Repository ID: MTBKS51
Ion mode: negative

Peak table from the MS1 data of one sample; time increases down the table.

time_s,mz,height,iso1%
322,439.155,3.2e1,-
322,659.126,8.1e0,-
322,838.322,3.4e1,-
322,183.015,1.3e1,-
322,469.044,8.1e0,-
322,635.062,6.1e0,-
322,856.327,6.1e0,-
323,179.106,1.9e1,-
323,823.329,1.5e1,-
323,875.241,9.1e0,-
323,730.059,2.1e1,-
323,578.175,1.1e1,-
324,178.979,9.1e0,-
324,112.985,7.1e0,-
324,101.938,7.1e0,-
324,484.070,2.6e1,-
324,733.063,9.1e0,-
324,118.992,7.1e0,-
325,469.192,1.7e1,-
325,100.937,8.4e0,-
325,162.985,8.7e0,-
325,716.031,7.1e0,-
325,629.125,5.1e0,-
326,563.153,5.1e0,-
326,118.940,5.1e0,-
326,535.317,2.5e1,-
326,277.068,1.0e1,-
326,704.055,3.4e0,-
327,695.111,1.6e1,-
327,717.089,1.5e1,-
327,137.009,3.7e1,-
327,614.143,1.1e1,-
327,623.155,8.1e0,-
327,825.275,8.1e0,-
328,656.114,1.2e1,-
328,100.931,9.1e0,-
328,1033.338,4.1e0,-
328,681.372,2.5e1,-
328,809.012,7.1e0,-
328,977.257,5.1e0,-
